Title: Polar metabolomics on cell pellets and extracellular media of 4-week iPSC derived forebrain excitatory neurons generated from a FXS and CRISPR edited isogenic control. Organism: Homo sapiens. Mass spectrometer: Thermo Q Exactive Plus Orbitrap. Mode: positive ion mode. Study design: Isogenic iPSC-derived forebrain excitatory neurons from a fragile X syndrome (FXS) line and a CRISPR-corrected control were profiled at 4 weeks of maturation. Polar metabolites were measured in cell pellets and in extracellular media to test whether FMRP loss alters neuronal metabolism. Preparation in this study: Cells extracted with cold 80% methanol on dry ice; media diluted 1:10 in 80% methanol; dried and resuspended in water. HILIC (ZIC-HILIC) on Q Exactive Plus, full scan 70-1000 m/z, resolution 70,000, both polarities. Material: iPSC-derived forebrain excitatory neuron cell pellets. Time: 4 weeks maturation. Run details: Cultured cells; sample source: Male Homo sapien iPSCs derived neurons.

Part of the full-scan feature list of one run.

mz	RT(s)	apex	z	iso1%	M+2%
150.128	688	4.4e4	-	-	-
142.027	688	4.0e4	-	-	-
177.087	690	8.4e4	-	-	-
357.249	690	7.6e4	-	-	-
177.061	690	5.0e4	-	-	-
200.128	690	4.6e4	-	-	-
354.205	690	4.5e4	-	-	-
75.094	690	4.4e4	-	-	-
236.899	690	3.9e4	-	-	-
100.113	691	1.1e6	-	-	-
115.087	691	7.0e5	1	7	-
197.129	691	5.3e4	-	-	-
201.160	691	4.3e4	-	-	-
144.077	693	4.9e4	-	-	-
383.217	693	4.7e4	-	-	-
183.113	693	3.7e4	-	-	-
221.074	694	5.4e4	-	-	-
311.269	694	4.4e4	-	-	-
710.219	694	4.3e4	-	-	-
135.081	694	3.6e4	-	-	-
244.033	695	7.1e4	-	-	-
129.055	695	4.7e4	-	-	-
150.113	695	4.1e4	-	-	-
182.024	695	3.9e4	-	-	-
389.345	695	3.8e4	-	-	-
203.184	695	3.4e4	-	-	-
115.070	697	6.1e4	-	-	-
178.108	697	4.8e4	-	-	-
160.181	697	4.1e4	-	-	-
167.090	697	3.8e4	-	-	-
90.092	698	1.0e6	-	-	-
228.171	698	4.6e4	-	-	-
303.921	700	9.9e4	-	-	-
191.180	700	5.5e4	-	-	-
281.164	700	5.0e4	-	-	-
167.107	700	4.8e4	-	-	-
107.071	700	3.7e4	-	-	-
118.061	700	3.2e4	-	-	-
203.007	701	3.5e5	-	-	-
131.086	701	2.4e5	-	-	-
189.135	701	1.2e5	-	-	-
136.112	701	5.3e4	-	-	-
177.128	701	4.8e4	-	-	-
258.243	701	4.8e4	-	-	-
122.060	701	4.5e4	-	-	-
235.181	701	4.0e4	-	-	-
204.123	701	3.3e4	-	-	-
144.102	703	2.5e5	-	-	-
234.149	703	3.6e4	-	-	-
84.064	704	4.9e4	-	-	-
126.078	704	4.0e4	-	-	-
183.975	706	2.2e5	-	-	-
170.081	706	5.3e4	-	-	-
173.165	706	5.1e4	-	-	-
161.129	707	3.2e5	-	-	-
157.989	707	4.4e4	-	-	-
107.086	707	4.2e4	-	-	-
164.107	707	4.1e4	-	-	-
523.998	709	8.9e4	-	-	-
123.081	709	5.3e4	-	-	-
149.096	709	4.6e4	-	-	-
216.123	709	4.2e4	-	-	-
178.086	710	5.5e4	-	-	-
230.175	710	4.3e4	-	-	-
142.061	710	3.8e4	-	-	-
226.904	710	3.8e4	-	-	-
222.149	710	3.8e4	-	-	-
178.059	711	9.3e4	-	-	-
133.101	711	5.6e4	-	-	-
185.184	711	5.0e4	-	-	-
139.098	711	4.7e4	-	-	-
184.108	711	4.5e4	-	-	-
175.144	713	1.4e5	-	-	-
243.158	713	1.0e5	-	-	-
137.984	713	6.8e4	-	-	-
239.932	713	6.1e4	-	-	-
166.123	713	6.1e4	-	-	-
268.212	713	5.3e4	-	-	-
178.098	713	4.8e4	-	-	-
83.050	713	4.7e4	-	-	-
198.087	713	3.7e4	-	-	-
74.061	714	8.7e5	-	-	-
357.934	714	5.5e4	-	-	-
200.128	714	4.8e4	-	-	-
195.138	714	4.5e4	-	-	-
260.011	714	4.2e4	-	-	-
151.112	714	3.0e4	-	-	-
104.107	716	1.1e6	-	-	-
284.889	716	8.8e4	-	-	-
340.884	716	8.3e4	-	-	-
204.008	716	6.0e4	-	-	-
185.165	716	5.6e4	-	-	-
340.268	716	5.2e4	-	-	-
135.117	716	4.5e4	-	-	-
211.108	716	3.9e4	-	-	-
201.973	717	1.9e5	-	-	-
281.939	717	9.1e4	-	-	-
117.091	717	6.1e4	-	-	-
398.265	717	5.3e4	-	-	-
254.175	717	4.9e4	-	-	-
